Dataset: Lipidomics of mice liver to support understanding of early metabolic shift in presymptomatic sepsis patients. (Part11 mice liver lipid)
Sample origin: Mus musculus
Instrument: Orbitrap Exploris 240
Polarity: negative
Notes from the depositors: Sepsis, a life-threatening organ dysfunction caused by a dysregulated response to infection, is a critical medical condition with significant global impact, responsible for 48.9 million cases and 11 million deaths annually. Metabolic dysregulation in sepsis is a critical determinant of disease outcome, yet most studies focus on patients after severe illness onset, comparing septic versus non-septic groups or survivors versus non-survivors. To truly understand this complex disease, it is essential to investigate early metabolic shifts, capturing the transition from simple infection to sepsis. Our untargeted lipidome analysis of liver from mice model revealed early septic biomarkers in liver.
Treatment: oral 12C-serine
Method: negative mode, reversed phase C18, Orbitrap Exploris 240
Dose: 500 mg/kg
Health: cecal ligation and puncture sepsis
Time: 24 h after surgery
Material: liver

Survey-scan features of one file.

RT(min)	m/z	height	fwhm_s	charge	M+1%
13.48	641.547	1.0e5	4	1	67
13.48	362.941	7.4e4	16	-	-
13.48	667.563	6.3e4	4	-	-
13.48	374.906	5.4e4	15	-	-
13.49	663.550	5.1e4	4	-	-
13.50	452.922	8.0e4	15	-	-
13.50	702.810	5.1e4	7	-	-
13.51	582.880	1.1e5	17	-	-
13.51	650.867	6.2e4	11	-	-
13.51	1209.731	5.0e4	3	-	-
13.52	446.905	1.9e5	29	-	-
13.52	368.889	1.6e5	26	-	-
13.52	1187.749	1.6e5	10	1	59
13.52	306.919	9.7e4	20	-	-
13.52	238.932	9.5e4	20	-	-
13.52	436.877	8.1e4	19	-	-
13.52	504.864	7.8e4	23	-	-
13.52	664.588	6.9e4	5	1	40
13.52	618.221	4.9e4	20	-	-
13.53	840.655	7.3e4	4	-	-
13.53	572.852	6.7e4	21	-	-
13.53	254.917	6.0e4	20	-	-
13.53	588.897	5.3e4	7	-	-
13.55	294.953	8.9e4	39	-	-
13.55	814.641	8.0e4	3	-	-
13.56	728.559	1.1e5	5	-	-
13.57	313.054	1.1e5	10	-	-
13.58	971.654	1.9e5	5	1	87
13.58	1259.584	1.3e5	6	-	-
13.58	931.613	1.1e5	4	-	-
13.58	543.224	1.0e5	8	-	-
13.58	1071.592	1.0e5	5	1	89
13.58	460.104	9.0e4	3	-	-
13.58	649.513	8.5e4	7	-	-
13.58	872.681	8.3e4	3	-	-
13.59	676.588	2.7e5	4	-	-
13.59	203.074	2.7e5	4	-	-
13.59	201.071	2.4e5	5	-	-
13.59	744.576	1.9e5	3	-	-
13.59	1041.633	1.5e5	5	-	-
13.59	999.601	1.5e5	5	1	59
13.59	204.974	1.2e5	5	-	-
13.59	1181.562	1.0e5	5	-	-
13.59	973.588	8.8e4	6	-	-
13.59	467.190	8.6e4	10	-	-
13.59	512.166	8.2e4	8	-	-
13.59	202.940	7.6e4	8	-	-
13.59	566.284	6.5e4	12	-	-
13.59	459.326	6.4e4	10	-	-
13.59	347.020	5.5e4	12	-	-
13.60	1009.624	2.5e5	4	1	82
13.60	1191.593	1.6e5	6	-	-
13.60	1051.604	1.6e5	6	1	87
13.60	449.312	1.5e5	5	-	-
13.60	1077.609	1.5e5	6	1	89
13.60	1039.642	1.4e5	4	1	80
13.60	1002.600	1.4e5	5	1	76
13.60	1113.577	1.3e5	6	1	49
13.60	495.220	1.3e5	7	-	-
13.60	870.653	1.2e5	3	-	-
13.60	932.620	1.2e5	5	-	-
13.60	507.293	1.1e5	6	-	-
13.60	1119.592	1.1e5	5	1	63
13.60	905.602	9.8e4	6	1	85
13.60	804.589	9.3e4	6	-	-
13.60	344.135	8.8e4	6	-	-
13.60	772.485	8.3e4	7	-	-
13.60	946.645	8.0e4	5	-	-
13.60	1067.587	7.5e4	6	-	-
13.60	378.275	5.1e4	10	-	-
13.61	1129.624	2.0e5	6	-	-
13.61	883.621	1.8e5	5	-	-
13.61	239.060	1.8e5	25	-	-
13.61	797.654	1.6e5	5	-	-
13.61	1045.591	1.4e5	6	1	64
13.61	977.603	1.3e5	6	1	86
13.61	1175.289	1.3e5	3	-	-
13.61	1013.626	1.1e5	5	-	-
13.61	306.937	1.1e5	8	-	-
13.61	1087.568	1.0e5	6	1	55
13.61	227.493	9.9e4	6	-	-
13.61	610.561	9.3e4	7	-	-
13.61	834.624	8.6e4	4	-	-
13.61	300.013	7.3e4	7	-	-
13.62	1097.593	2.7e5	5	1	52
13.62	957.605	2.1e5	5	1	60
13.62	608.331	1.9e5	40	1	29
13.62	947.632	1.7e5	4	1	40
13.62	609.557	1.2e5	13	-	-
13.62	201.941	1.2e5	6	-	-
13.62	976.585	1.0e5	4	-	-
13.62	581.526	1.0e5	7	-	-
13.62	677.544	1.0e5	6	1	66
13.62	1025.593	8.6e4	5	1	71
13.62	348.984	8.2e4	8	-	-
13.62	445.238	8.0e4	7	-	-
13.62	951.588	6.7e4	5	-	-
13.63	1035.621	2.7e5	6	1	65
13.63	945.641	1.2e5	6	-	-
13.63	773.482	9.0e4	4	-	-
13.63	1171.596	6.9e4	4	-	-
13.63	559.346	5.8e4	3	-	-
13.64	1103.610	1.4e5	6	-	-
13.64	1165.580	1.1e5	6	-	-
13.64	724.502	1.1e5	4	-	-
13.64	656.515	1.1e5	2	-	-
13.64	779.456	8.8e4	3	-	-
13.64	537.268	7.2e4	3	-	-
13.64	726.386	6.0e4	2	-	-
13.65	740.367	7.4e4	2	-	-
13.65	730.339	7.1e4	5	-	-
13.65	239.949	5.2e4	14	-	-
13.66	728.341	9.0e4	3	-	-
13.69	886.653	6.2e4	5	1	68
13.70	682.531	1.9e5	4	-	-
13.70	754.356	1.7e5	4	1	42
13.70	780.591	8.7e4	4	1	63
13.70	805.468	6.8e4	3	-	-
13.71	764.385	1.6e5	3	1	50
13.71	750.518	1.4e5	5	-	-
13.71	673.501	1.2e5	4	1	49
13.71	799.496	1.1e5	5	1	45
13.71	700.518	1.1e5	5	1	42
13.71	570.846	5.7e4	17	-	-
13.71	777.362	5.4e4	3	-	-
13.71	727.497	5.0e4	6	-	-
13.72	733.543	1.4e5	3	-	-
13.73	801.531	9.5e4	3	-	-
13.73	805.509	8.8e4	3	-	-
13.73	248.900	7.4e4	43	-	-
13.75	726.533	7.5e4	4	1	73
13.76	777.530	2.7e5	5	1	46
13.76	780.373	1.6e5	5	1	48
13.76	708.546	1.2e5	3	-	-
13.76	790.401	1.1e5	4	1	54
13.76	825.512	1.0e5	3	-	-
13.76	831.488	8.1e4	5	-	-
13.76	776.534	6.4e4	8	-	-
13.76	321.904	5.9e4	41	-	-
13.77	699.516	9.4e4	5	-	-
13.78	259.934	9.6e4	93	-	-
13.78	712.837	8.0e4	12	-	-
13.78	634.822	8.0e4	14	-	-
13.80	576.863	1.6e5	33	1	17
13.80	203.082	8.9e4	5	-	-
13.80	912.670	5.5e4	5	-	-
13.81	683.585	2.0e5	4	-	-
13.81	734.548	1.9e5	4	-	-
13.81	743.448	1.0e5	4	1	67
13.81	840.572	9.8e4	4	-	-
13.81	690.584	7.5e4	3	-	-
13.81	430.860	6.1e4	22	-	-
13.81	763.505	6.0e4	4	-	-
13.81	592.837	5.3e4	21	-	-
13.81	560.885	5.1e4	17	-	-
13.82	752.550	1.8e5	4	1	45
13.82	753.477	1.2e5	3	-	-
13.82	303.939	5.0e4	33	-	-
13.82	342.051	4.9e4	18	-	-
13.83	871.660	1.7e5	4	1	78
13.83	990.648	1.1e5	5	1	86
13.83	274.960	5.0e4	12	-	-
13.84	527.447	2.6e5	4	1	36
13.84	927.677	2.0e5	5	1	52
13.84	867.650	8.0e4	3	-	-
13.84	229.921	7.1e4	15	-	-
13.84	886.655	6.9e4	5	1	70
13.84	1058.639	6.4e4	5	-	-
13.84	984.630	5.9e4	3	1	87
13.84	849.662	5.5e4	3	-	-
13.84	492.109	5.0e4	41	-	-
13.85	735.556	1.5e5	6	1	43
13.85	232.915	1.3e5	94	-	-
13.85	798.601	1.1e5	5	1	63
13.85	995.665	8.9e4	5	1	54
13.85	807.520	6.3e4	3	-	-
13.85	1189.766	5.3e4	3	-	-
13.85	969.650	4.9e4	3	-	-
13.86	833.674	2.0e5	5	1	57
13.86	803.546	1.1e5	5	-	-
13.86	964.631	1.0e5	4	-	-
13.86	841.633	7.0e4	4	-	-
13.86	901.663	6.7e4	3	-	-
13.88	760.564	1.3e5	4	1	44
13.88	769.464	9.5e4	5	1	47
13.89	779.493	8.6e4	4	-	-
13.89	263.889	7.7e4	61	-	-
13.89	822.601	7.5e4	3	-	-
13.90	678.570	1.6e5	4	-	-
13.90	666.595	1.6e5	4	-	-
13.90	871.691	1.3e5	5	1	52
13.91	657.560	1.2e5	3	-	-
13.91	779.568	7.1e4	5	-	-
13.91	734.585	6.2e4	3	-	-
13.93	261.892	8.9e4	62	-	-
13.93	1101.580	5.1e4	4	-	-
13.94	981.649	2.7e5	5	1	55
13.94	835.646	1.6e5	5	1	45
13.94	1049.637	1.3e5	5	1	48
13.94	975.633	1.1e5	5	1	62
